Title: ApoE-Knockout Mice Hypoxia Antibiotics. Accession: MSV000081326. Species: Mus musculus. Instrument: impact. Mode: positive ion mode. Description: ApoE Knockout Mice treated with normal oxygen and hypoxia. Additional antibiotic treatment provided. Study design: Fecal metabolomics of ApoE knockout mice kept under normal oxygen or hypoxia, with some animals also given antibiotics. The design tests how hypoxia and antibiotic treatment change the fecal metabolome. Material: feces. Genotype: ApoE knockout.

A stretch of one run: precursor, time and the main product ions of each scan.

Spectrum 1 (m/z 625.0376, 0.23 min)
331.9528 <34>
393.9718 <43>
413.9756 <34>
415.9701 <38>
455.9865 <43>
475.9937 <52>
477.9890 <78>
540.0054 <160>
541.0092 <50>
558.0167 <55>
622.0289 <999>
623.0314 <374>

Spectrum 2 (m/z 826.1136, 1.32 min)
105.0415 <44>
121.0662 <44>
143.0526 <42>
146.0583 <59>
159.0827 <46>
183.0677 <43>
188.0690 <551>
189.0562 <66>
189.0654 <47>
205.0928 <112>
230.1181 <53>
236.0771 <42>
269.1364 <43>
391.0418 <44>
416.9714 <58>
477.0343 <49>
495.1441 <47>
525.9352 <42>
539.4567 <43>
540.0029 <42>
546.0770 <47>
621.9312 <89>
622.0281 <999>
623.0291 <115>
682.0699 <43>
695.5590 <43>
706.7429 <43>
725.0929 <46>

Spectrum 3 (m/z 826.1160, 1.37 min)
126.0374 <50>
146.0602 <46>
166.0861 <47>
188.0693 <258>
188.8134 <46>
189.0727 <72>
204.0607 <43>
205.0966 <133>
206.0975 <60>
349.2596 <42>
380.9481 <46>
386.1780 <43>
424.1631 <43>
477.9914 <35>
486.5016 <60>
513.2123 <47>
519.5612 <43>
539.9952 <36>
584.0115 <51>
609.2647 <42>
622.0272 <999>
623.0277 <176>
624.0267 <39>
661.2209 <43>
758.2821 <49>

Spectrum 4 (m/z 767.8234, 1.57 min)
95.0535 <123>
110.0700 <110>
111.0454 <138>
129.0532 <104>
131.0836 <110>
136.0452 <128>
136.0750 <297>
137.0566 <102>
155.0629 <104>
177.0980 <117>
183.0644 <104>
188.0920 <999>
189.0892 <190>
223.1026 <162>
265.1149 <123>
283.1285 <240>
284.1317 <149>
293.1008 <115>
304.1271 <256>
322.1359 <143>
418.2382 <170>
423.1873 <185>
441.1945 <389>
442.1950 <216>
443.1884 <120>
533.1985 <107>
622.0380 <110>
638.3082 <102>

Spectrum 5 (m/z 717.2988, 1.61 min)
111.0444 <92>
113.0613 <61>
128.0693 <42>
131.0659 <41>
136.0769 <97>
137.0578 <50>
138.0542 <81>
141.0555 <41>
159.0763 <243>
160.0777 <43>
165.0525 <72>
169.0885 <43>
182.0805 <459>
183.0660 <75>
183.0853 <61>
188.0919 <999>
190.0961 <51>
197.0765 <46>
207.0655 <55>
223.1037 <50>
227.1011 <60>
235.0977 <56>
269.1128 <259>
322.1393 <86>
340.1100 <62>
340.1512 <364>
341.1558 <111>
486.2291 <43>

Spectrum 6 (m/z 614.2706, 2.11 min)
126.0214 <100>
199.1481 <37>
208.0637 <83>
209.1309 <46>
213.1634 <52>
227.1444 <95>
241.1947 <33>
295.2049 <33>
319.2397 <125>
320.2438 <41>
337.2505 <397>
338.2549 <101>
462.2651 <999>
463.2690 <296>
464.2670 <63>
480.2743 <155>
481.2817 <34>
498.2851 <72>
536.2331 <32>

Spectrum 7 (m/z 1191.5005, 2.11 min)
337.2518 <104>
462.2662 <999>
463.2693 <314>
464.2646 <84>
480.2763 <646>
481.2825 <214>
482.2756 <68>
498.2870 <536>
499.2898 <207>
500.2867 <35>
516.2974 <144>
517.3016 <48>
995.5557 <30>
996.5728 <36>
1013.5856 <99>
1014.5782 <58>
1015.5744 <46>
1031.5887 <119>
1032.5868 <90>
1033.5929 <51>
1094.5243 <30>
1111.5402 <81>
1112.5524 <56>

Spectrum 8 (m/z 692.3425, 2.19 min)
86.0949 <203>
110.0697 <346>
130.0650 <899>
130.0855 <184>
147.1129 <211>
159.0905 <999>
180.1030 <702>
186.0862 <256>
187.1437 <329>
201.1207 <281>
212.1012 <201>
234.1327 <239>
235.1168 <632>
245.1310 <199>
246.1250 <285>
260.1984 <395>
278.1154 <223>
328.0720 <221>
331.1505 <246>
345.1036 <520>
349.1651 <186>
399.1255 <401>
440.1581 <207>
458.1858 <434>
470.2629 <329>
504.3186 <311>
608.2535 <184>
626.2687 <272>

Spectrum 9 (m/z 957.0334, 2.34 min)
136.0790 <97>
169.1328 <69>
173.1277 <84>
184.1051 <87>
187.0656 <106>
204.0986 <240>
212.1039 <251>
233.1295 <66>
243.1375 <82>
284.1277 <234>
301.1509 <999>
302.1481 <163>
323.1335 <85>
371.2584 <70>
389.1770 <82>
389.2137 <110>
412.1781 <69>
430.1900 <100>
439.2563 <86>
467.0897 <69>
486.2704 <82>
501.2332 <86>
516.2833 <71>
526.2855 <138>
527.2464 <103>
543.2900 <76>
827.4398 <77>
874.4692 <126>

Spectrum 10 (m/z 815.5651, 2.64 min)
245.1538 <42>
335.2347 <38>
337.2514 <42>
353.2464 <77>
355.2628 <999>
356.2661 <230>
371.2567 <95>
372.2618 <31>
373.2728 <390>
374.2758 <109>
389.2682 <198>
390.2708 <51>

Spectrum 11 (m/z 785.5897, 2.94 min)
95.0846 <35>
121.0996 <31>
129.1030 <30>
146.9799 <40>
184.0733 <999>
185.0765 <79>
186.0797 <32>
215.1801 <49>
309.2577 <181>
310.2602 <61>
337.2519 <93>
339.2637 <30>
355.2613 <401>
356.2667 <133>
357.2762 <177>
358.2781 <39>
373.2724 <405>
374.2754 <137>
391.2831 <141>
392.2891 <39>
393.2947 <34>
394.2938 <47>
782.5545 <36>

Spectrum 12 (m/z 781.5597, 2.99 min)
86.0966 <47>
107.0512 <48>
117.0694 <43>
124.0778 <47>
124.9978 <43>
146.9797 <141>
155.0778 <40>
184.0727 <999>
185.0719 <56>
199.1607 <43>
243.2030 <48>
309.2559 <107>
325.1378 <76>
327.2699 <85>
348.2133 <48>
355.2621 <141>
356.2655 <55>
373.2726 <214>
374.2785 <58>
389.2260 <68>
392.2588 <41>
392.2883 <47>
447.2576 <53>
502.3085 <47>
528.3723 <41>
599.4939 <130>
723.4985 <62>
738.3280 <40>

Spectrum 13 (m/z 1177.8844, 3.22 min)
339.2680 <70>
357.2800 <999>
358.2827 <385>
359.2853 <38>
375.2892 <254>
376.2924 <53>
785.5922 <168>
786.5952 <81>

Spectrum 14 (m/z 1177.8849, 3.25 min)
184.0732 <50>
339.2673 <78>
357.2789 <999>
358.2807 <258>
375.2879 <137>
376.2935 <41>
782.5649 <35>
785.5896 <64>
786.5943 <52>

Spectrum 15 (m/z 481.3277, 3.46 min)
100.0472 <39>
107.0883 <44>
109.0633 <42>
114.0371 <39>
134.0943 <38>
136.0778 <34>
136.1220 <34>
137.0599 <87>
149.0952 <157>
150.0983 <42>
155.0159 <36>
163.0733 <68>
177.0858 <45>
177.1181 <36>
184.0742 <51>
199.1467 <41>
204.1461 <43>
216.1832 <36>
217.1564 <66>
241.1341 <53>
285.2379 <36>
287.1111 <35>
360.2943 <36>
411.3268 <54>
463.3171 <63>
465.2444 <67>
479.3163 <35>
481.3277 <999>

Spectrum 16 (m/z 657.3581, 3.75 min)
80.9748 <74>
97.0266 <87>
98.9840 <445>
107.0505 <76>
109.0296 <472>
110.0302 <112>
127.0381 <299>
140.9929 <77>
144.0653 <91>
155.0096 <272>
156.0168 <79>
171.0052 <344>
173.0209 <584>
183.0074 <282>
184.0733 <82>
189.1230 <118>
207.0044 <999>
208.0069 <151>
225.0150 <171>
243.0246 <413>
244.0266 <82>
245.0396 <129>
263.0321 <160>
281.0416 <487>
299.0554 <82>
317.0627 <319>
483.0996 <99>
561.1344 <84>

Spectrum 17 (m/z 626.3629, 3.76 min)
95.0828 <60>
109.0257 <79>
142.0244 <55>
152.0685 <79>
171.0045 <76>
207.0053 <217>
225.0188 <83>
250.0456 <75>
268.0577 <58>
286.0671 <276>
287.0673 <117>
292.2986 <756>
293.3017 <148>
310.3077 <70>
311.3122 <65>
390.2745 <110>
391.2822 <65>
394.9708 <58>
414.9754 <53>
415.9753 <70>
455.9861 <54>
456.9920 <55>
534.3126 <186>
541.0051 <133>
542.0191 <68>
622.0211 <65>
623.0311 <999>
624.0298 <411>

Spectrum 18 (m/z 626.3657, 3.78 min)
109.0280 <107>
142.0240 <59>
171.0055 <90>
175.1491 <62>
184.0393 <96>
207.0080 <106>
243.0249 <63>
267.9362 <60>
286.0692 <182>
288.9352 <80>
292.2990 <701>
293.3035 <142>
310.3125 <139>
311.3153 <75>
371.2437 <59>
390.2766 <87>
393.9705 <62>
456.9861 <59>
476.9879 <59>
478.9997 <57>
534.3169 <232>
535.3177 <87>
541.0060 <171>
542.0197 <59>
622.0232 <97>
623.0301 <999>
624.0326 <352>
626.3564 <58>

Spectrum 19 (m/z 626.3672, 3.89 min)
84.0826 <48>
95.0514 <51>
98.9861 <48>
174.0663 <48>
184.0629 <49>
189.0873 <48>
208.0082 <48>
212.9019 <59>
222.9432 <48>
244.9246 <49>
290.9445 <65>
292.3038 <88>
352.9627 <56>
412.3085 <51>
477.0022 <48>
477.9845 <81>
478.9872 <97>
496.0404 <52>
507.3859 <57>
540.0123 <52>
541.0114 <111>
542.0060 <73>
543.0169 <61>
560.0227 <89>
567.8782 <51>
623.0299 <999>
624.0360 <501>
624.3610 <55>

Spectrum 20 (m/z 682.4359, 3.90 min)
84.0442 <33>
96.0376 <31>
97.0278 <34>
126.0548 <404>
127.0613 <60>
138.0548 <497>
139.0573 <87>
144.0633 <155>
168.0656 <416>
184.0718 <36>
186.0753 <389>
187.0812 <31>
204.0458 <40>
204.0869 <999>
205.0921 <94>
238.2669 <33>
321.2415 <32>
337.2486 <35>
353.1746 <36>
385.2396 <33>
404.1010 <36>
426.3315 <31>
657.7846 <31>
678.9276 <32>

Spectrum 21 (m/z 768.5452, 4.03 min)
94.0737 <53>
111.1213 <68>
146.9818 <465>
165.0868 <63>
181.1276 <51>
184.0722 <999>
186.0800 <53>
213.1605 <46>
216.0720 <48>
216.9833 <56>
282.2828 <65>
341.3024 <68>
383.0499 <47>
563.5006 <117>
564.5060 <68>
583.4703 <58>
584.4716 <48>
585.4839 <155>
586.4818 <62>
606.6429 <51>
627.5337 <91>
628.5355 <48>
629.5433 <64>
707.4550 <50>
709.2863 <52>
709.4866 <92>
710.4764 <98>
768.5466 <164>

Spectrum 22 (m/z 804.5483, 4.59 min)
86.0950 <37>
121.1057 <39>
125.0017 <51>
146.9805 <226>
164.9927 <49>
184.0730 <999>
185.0772 <65>
264.2641 <45>
300.2896 <43>
465.2349 <42>
599.5038 <66>
601.5195 <41>
621.4837 <153>
622.4907 <86>
622.6100 <90>
623.4962 <133>
623.6147 <42>
624.5052 <49>
624.6301 <44>
625.4543 <32>
640.6259 <34>
745.4750 <101>
746.4788 <37>
747.4955 <55>
749.5055 <31>
804.5449 <74>

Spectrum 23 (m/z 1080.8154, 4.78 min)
86.0966 <42>
146.9814 <330>
164.9923 <41>
577.5179 <53>
578.5243 <39>
597.4919 <31>
599.4992 <172>
600.5021 <79>
721.4775 <38>
723.4924 <314>
724.4977 <158>
780.5524 <90>
781.5554 <54>
782.5654 <999>
783.4169 <30>
783.5682 <377>
784.5689 <139>

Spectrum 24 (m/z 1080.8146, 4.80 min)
144.8661 <75>
146.9815 <605>
164.9929 <98>
184.0734 <185>
187.9990 <73>
204.0793 <84>
232.0648 <87>
323.1432 <82>
361.3309 <73>
524.3203 <70>
528.1987 <80>
577.5117 <267>
599.5018 <188>
600.5091 <108>
706.4048 <77>
712.7969 <87>
721.4727 <108>
723.4916 <417>
724.4979 <145>
760.5600 <82>
780.5522 <117>
782.5696 <999>
783.5663 <450>
784.0172 <77>
784.5705 <197>
794.5798 <77>
802.3958 <80>
1003.1772 <77>

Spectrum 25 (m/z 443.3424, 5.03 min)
84.0406 <448>
93.0701 <375>
95.0536 <375>
104.1048 <749>
114.0924 <385>
121.1016 <489>
125.0981 <354>
135.0924 <395>
135.1189 <364>
143.0836 <375>
145.1007 <999>
149.1306 <520>
151.1154 <406>
156.0888 <406>
159.0735 <406>
159.1238 <343>
161.0892 <343>
161.1318 <687>
163.1464 <385>
175.1435 <375>
185.1213 <343>
187.1454 <354>
189.1596 <520>
192.9680 <406>
197.1233 <406>
203.1714 <437>
259.1849 <375>
261.1322 <552>

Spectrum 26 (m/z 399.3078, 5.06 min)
86.0921 <63>
105.0722 <84>
121.1000 <86>
146.1056 <59>
147.9794 <54>
149.0132 <54>
151.9813 <65>
163.0173 <66>
179.0156 <66>
189.0326 <58>
202.1236 <75>
204.9408 <77>
207.0644 <54>
217.0714 <61>
217.1019 <77>
241.1528 <66>
267.8155 <56>
309.1440 <59>
311.3187 <54>
321.2041 <93>
331.2179 <89>
339.2010 <59>
360.1018 <75>
371.2015 <56>
379.7600 <68>
387.1883 <56>
388.2081 <70>
399.3056 <999>

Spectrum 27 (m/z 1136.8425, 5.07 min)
86.0950 <63>
146.9821 <268>
164.9948 <37>
184.0467 <41>
184.0719 <50>
545.4625 <33>
577.5184 <105>
599.4362 <35>
599.4965 <156>
600.5056 <101>
721.4820 <32>
723.4948 <308>
724.4950 <137>
725.4989 <43>
728.5305 <45>
780.5485 <71>
781.5510 <41>
782.5660 <999>
783.5690 <424>
784.5721 <104>

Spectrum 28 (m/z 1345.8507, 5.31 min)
114.8616 <41>
125.0001 <30>
126.0547 <55>
138.0553 <45>
139.0582 <47>
144.0594 <53>
145.0676 <33>
146.9827 <102>
168.0640 <67>
184.0716 <100>
186.0759 <270>
204.0880 <537>
205.0902 <86>
366.1382 <999>
367.1389 <195>
599.4947 <39>
638.5898 <49>
654.5845 <39>
656.6204 <35>
723.5049 <32>
728.5015 <32>
754.5309 <56>
757.5496 <32>
782.5685 <91>
783.5801 <30>
804.5494 <60>
1002.6353 <31>

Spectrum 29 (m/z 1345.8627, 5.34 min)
138.0564 <55>
144.0656 <159>
145.0685 <42>
146.9818 <87>
168.0662 <88>
184.0740 <87>
186.0756 <420>
204.0870 <609>
205.0858 <82>
246.7326 <40>
366.1385 <999>
367.1389 <210>
487.2052 <40>
599.5020 <41>
638.6052 <43>
656.6226 <46>
657.6205 <48>
723.4754 <54>
728.5406 <50>
754.5416 <48>
755.5438 <46>
760.5814 <42>
782.5009 <70>
782.5636 <128>
783.5710 <55>
784.5983 <44>
804.5464 <40>
805.5616 <46>

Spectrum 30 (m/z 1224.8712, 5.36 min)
146.9807 <227>
164.9922 <58>
184.0752 <121>
239.2333 <35>
571.4719 <32>
577.5201 <62>
578.5203 <31>
599.4984 <92>
600.4974 <93>
723.4898 <201>
724.5002 <149>
725.5003 <51>
768.5477 <41>
780.5465 <125>
781.5524 <98>
782.4547 <62>
782.5641 <999>
783.4739 <45>
783.5686 <318>
784.4603 <32>
784.5778 <171>
804.5473 <51>
808.5632 <47>
830.5848 <39>

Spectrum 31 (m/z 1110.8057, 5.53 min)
86.0947 <99>
87.1003 <40>
146.9803 <375>
147.9916 <35>
155.0358 <33>
164.9946 <73>
184.0472 <34>
184.0744 <70>
467.2426 <45>
469.2684 <33>
576.5082 <64>
577.5220 <114>
597.4615 <33>
598.4653 <39>
599.4993 <232>
600.5029 <146>
721.4805 <52>
723.3842 <38>
723.4918 <394>
724.4937 <160>
728.5275 <39>
754.5336 <34>
756.4956 <44>
780.5467 <99>
781.5494 <66>
782.5645 <999>
783.5673 <429>
784.5820 <151>

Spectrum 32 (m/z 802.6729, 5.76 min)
86.0978 <75>
121.0991 <39>
146.9820 <435>
184.0729 <999>
185.0774 <66>
198.0900 <72>
264.2675 <40>
282.2814 <74>
300.2857 <37>
313.2751 <65>
318.2936 <36>
441.2398 <31>
463.2268 <37>
599.4951 <55>
600.5109 <60>
601.5201 <51>
621.4832 <325>
622.4952 <101>
622.6042 <68>
623.4967 <227>
624.5075 <60>
640.6266 <95>
745.4752 <162>
746.4833 <32>
747.4910 <206>

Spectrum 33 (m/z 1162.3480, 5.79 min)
146.9822 <178>
184.0728 <999>
185.0774 <130>
204.0904 <97>
585.4914 <109>
598.4969 <123>
599.4927 <106>
696.4492 <95>
721.4659 <99>
723.4974 <176>
724.4832 <99>
732.5598 <106>
754.5410 <111>
760.5825 <206>
769.5643 <102>
780.5447 <118>
782.5635 <687>
783.5684 <289>
784.5662 <148>
785.5795 <102>
786.6187 <139>
804.5585 <127>
805.5367 <111>
806.5633 <185>
807.5682 <132>
808.5519 <106>
808.5920 <127>
810.5816 <99>

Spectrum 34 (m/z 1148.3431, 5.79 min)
146.9791 <165>
147.0048 <55>
184.0736 <999>
185.0781 <88>
198.0921 <101>
571.4629 <65>
578.5113 <49>
599.4949 <124>
669.4300 <86>
695.4563 <69>
696.4660 <49>
723.4940 <57>
724.5082 <129>
728.5430 <61>
732.5513 <52>
736.5332 <49>
747.4963 <112>
754.5343 <207>
755.5345 <106>
758.5787 <50>
760.5817 <93>
768.5575 <54>
782.5663 <295>
783.5731 <83>
784.5709 <72>
786.5850 <52>
806.5619 <64>
809.5722 <49>

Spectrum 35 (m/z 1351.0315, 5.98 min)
86.0912 <68>
146.9814 <168>
164.9883 <34>
184.0727 <312>
185.0760 <86>
204.0553 <45>
204.0881 <81>
205.0921 <41>
366.1404 <170>
367.1467 <51>
369.1136 <44>
528.6246 <44>
599.5005 <148>
600.4978 <50>
721.4683 <73>
722.4820 <50>
723.4911 <357>
724.4956 <68>
754.5278 <63>
772.4681 <40>
780.5477 <109>
781.3044 <48>
781.5613 <66>
782.5639 <999>
783.5711 <317>
784.5725 <185>
785.5785 <51>
1348.1082 <40>

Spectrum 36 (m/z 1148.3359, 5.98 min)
86.0961 <87>
146.9825 <243>
184.0732 <999>
185.0696 <94>
198.0906 <140>
551.5031 <94>
571.4598 <92>
577.5157 <106>
599.5079 <87>
600.5001 <128>
695.4651 <124>
696.4834 <117>
723.4968 <122>
724.4979 <130>
732.5633 <156>
754.5358 <311>
755.5427 <113>
756.5365 <87>
757.5596 <79>
760.5812 <155>
761.5842 <79>
780.5585 <117>
781.5677 <87>
782.5703 <450>
783.5646 <138>
784.5684 <115>
785.5783 <113>
808.5904 <102>

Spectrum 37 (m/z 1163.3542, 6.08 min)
86.0927 <68>
146.9813 <378>
184.0736 <999>
185.0759 <76>
186.0762 <87>
206.0532 <76>
577.5177 <128>
578.5241 <89>
599.4972 <169>
723.4988 <123>
724.4910 <171>
747.4938 <66>
754.5313 <193>
755.5456 <73>
756.5573 <144>
758.5629 <74>
760.5909 <70>
761.5921 <114>
774.5874 <71>
780.5481 <90>
782.5687 <600>
783.5703 <329>
784.5674 <139>
785.5678 <71>
787.5988 <77>
806.5688 <122>
808.5842 <153>
833.5745 <77>

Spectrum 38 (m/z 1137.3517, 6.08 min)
86.0977 <48>
146.9819 <218>
184.0735 <999>
185.0766 <133>
573.4949 <59>
577.5261 <61>
578.5145 <57>
599.4981 <105>
601.4997 <58>
695.4606 <108>
696.4658 <75>
697.4691 <83>
721.4810 <50>
723.4932 <104>
724.4822 <58>
728.5272 <52>
732.5406 <52>
733.5575 <54>
734.5635 <106>
754.5324 <216>
755.5345 <72>
756.5471 <54>
758.5715 <67>
760.5818 <130>
761.5872 <115>
782.5621 <221>
783.5707 <213>
808.5717 <74>

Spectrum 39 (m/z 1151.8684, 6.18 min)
86.0978 <55>
124.9972 <35>
146.9812 <112>
184.0732 <999>
185.0762 <69>
198.0902 <75>
577.5214 <34>
578.5268 <33>
599.5029 <96>
600.5009 <46>
697.4696 <32>
723.4973 <139>
724.4923 <102>
754.5276 <42>
755.5375 <45>
756.5560 <40>
758.5485 <32>
760.5864 <166>
761.5934 <72>
762.5822 <44>
780.5525 <48>
782.5659 <349>
783.5704 <187>
784.5681 <58>
808.5829 <34>

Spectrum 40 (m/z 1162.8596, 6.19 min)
86.0977 <44>
146.9831 <402>
165.1739 <44>
184.0738 <999>
185.0785 <74>
198.0907 <53>
599.4989 <199>
600.5026 <78>
625.5181 <55>
723.4926 <227>
724.4922 <98>
725.4966 <59>
749.5154 <53>
754.5305 <67>
757.5504 <51>
760.5862 <206>
761.5984 <116>
780.5474 <123>
781.5534 <88>
782.5641 <373>
783.5687 <404>
784.5740 <174>
786.6144 <81>
787.6153 <46>
807.5628 <46>
808.5784 <64>
810.5917 <56>
832.5792 <50>

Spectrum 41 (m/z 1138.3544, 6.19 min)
86.0811 <32>
86.0975 <54>
124.9986 <33>
146.9809 <116>
184.0733 <999>
185.0766 <84>
198.0879 <39>
571.4733 <59>
599.4960 <97>
695.4593 <38>
697.4666 <48>
698.4838 <40>
723.4936 <145>
724.4915 <50>
732.5533 <46>
733.5490 <45>
735.5630 <43>
754.5344 <99>
755.5449 <113>
756.5447 <53>
757.5540 <58>
758.5616 <40>
760.5844 <90>
761.5841 <118>
768.5684 <38>
782.5662 <211>
783.5757 <89>
784.5741 <42>

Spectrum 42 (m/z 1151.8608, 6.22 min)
146.9822 <150>
164.9906 <34>
184.0729 <999>
185.0765 <96>
186.0797 <34>
198.0886 <76>
577.5162 <37>
599.4941 <57>
600.4949 <34>
695.4732 <33>
721.4725 <32>
723.4905 <103>
724.5005 <70>
756.5479 <31>
758.5759 <39>
760.5836 <193>
761.5897 <96>
782.5660 <286>
783.5649 <158>
784.5831 <44>

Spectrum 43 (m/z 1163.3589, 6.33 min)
86.0977 <89>
125.0040 <59>
146.9810 <255>
164.9919 <37>
184.0728 <999>
185.0753 <107>
198.0862 <48>
577.5203 <74>
597.4706 <40>
599.5014 <192>
600.5045 <59>
625.5139 <40>
723.4940 <280>
724.4921 <69>
725.5008 <38>
758.5694 <57>
760.5800 <138>
761.5894 <53>
780.5515 <102>
781.5573 <60>
782.3973 <40>
782.5665 <707>
783.5681 <451>
784.5046 <52>
784.5639 <51>
786.5969 <94>
808.5810 <105>
809.5804 <61>

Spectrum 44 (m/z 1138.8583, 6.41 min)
146.9819 <105>
164.9847 <34>
184.0735 <999>
185.0775 <53>
577.5146 <40>
599.5051 <59>
695.4638 <32>
721.4861 <34>
723.4804 <83>
724.5018 <36>
732.5123 <31>
732.5521 <64>
734.5635 <64>
754.5331 <70>
755.5395 <48>
756.5454 <80>
760.5861 <170>
761.5842 <50>
780.5510 <44>
782.4973 <31>
782.5633 <167>
783.5740 <99>

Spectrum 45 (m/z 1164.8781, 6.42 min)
86.0979 <63>
146.9813 <321>
164.9958 <48>
184.0736 <999>
185.0775 <112>
577.5128 <60>
599.4988 <117>
600.5173 <89>
721.4850 <59>
722.4794 <38>
723.3894 <48>
723.4990 <147>
724.4945 <92>
749.5081 <39>
754.5104 <39>
760.5856 <158>
761.5855 <118>
762.5723 <42>
780.5537 <87>
781.5469 <54>
782.5675 <583>
783.5726 <250>
784.5734 <82>
786.5981 <63>
806.5624 <61>
808.5861 <123>
809.5811 <68>
810.5932 <48>

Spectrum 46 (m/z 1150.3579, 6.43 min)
146.9829 <156>
184.0737 <999>
185.0761 <53>
599.5077 <64>
600.5032 <44>
723.4957 <113>
724.4980 <66>
760.5847 <183>
761.5885 <72>
780.5453 <67>
782.5665 <300>
783.5683 <125>
784.5652 <49>

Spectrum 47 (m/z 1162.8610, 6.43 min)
86.0954 <64>
146.9814 <215>
164.9956 <46>
184.0738 <999>
185.0751 <42>
577.5137 <50>
599.5090 <61>
600.5055 <41>
625.5091 <30>
626.5168 <31>
721.4738 <48>
723.4944 <185>
724.5045 <125>
749.5019 <47>
750.5119 <30>
760.5835 <134>
761.5919 <52>
780.5496 <84>
781.5581 <44>
782.5645 <490>
783.4241 <32>
783.5679 <209>
784.5809 <90>
786.6004 <69>
787.6088 <35>
808.5774 <152>
809.5840 <76>
810.5969 <44>

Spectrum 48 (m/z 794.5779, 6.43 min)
86.0970 <35>
125.0004 <45>
146.9826 <115>
164.9893 <36>
184.0737 <999>
185.0767 <117>
611.5074 <36>

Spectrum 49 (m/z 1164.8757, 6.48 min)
146.9824 <255>
184.0734 <999>
185.0780 <69>
198.0922 <45>
577.5175 <95>
599.4984 <107>
600.4987 <47>
625.5108 <70>
721.4767 <70>
723.4937 <217>
724.4926 <67>
749.5085 <48>
750.5070 <46>
758.5677 <47>
759.5703 <32>
760.5812 <156>
761.5841 <140>
774.5939 <38>
780.5419 <102>
781.5552 <69>
782.5645 <480>
783.5695 <280>
784.5662 <97>
786.5977 <96>
804.5300 <34>
808.5806 <133>
809.5884 <66>
810.5726 <34>

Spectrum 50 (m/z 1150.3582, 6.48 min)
146.9816 <110>
184.0737 <999>
185.0775 <72>
577.5175 <35>
599.5006 <50>
600.5054 <37>
723.4913 <80>
724.4963 <46>
758.5696 <49>
760.5848 <188>
761.5891 <104>
762.5919 <31>
780.5471 <53>
781.5520 <49>
782.5643 <299>
783.5675 <122>
784.5740 <36>

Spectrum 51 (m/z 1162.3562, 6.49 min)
146.9830 <162>
184.0731 <999>
185.0782 <81>
198.0894 <45>
577.5158 <64>
597.4852 <56>
599.4981 <115>
600.5190 <35>
601.5023 <35>
625.5136 <56>
723.4868 <138>
724.4966 <81>
725.5102 <39>
749.5167 <54>
759.5589 <54>
760.5861 <181>
761.5815 <83>
774.6075 <39>
780.5535 <132>
781.5489 <53>
782.4561 <39>
782.5649 <442>
783.5721 <203>
784.5782 <56>
786.5954 <66>
787.6628 <35>
808.5914 <56>
809.5991 <39>
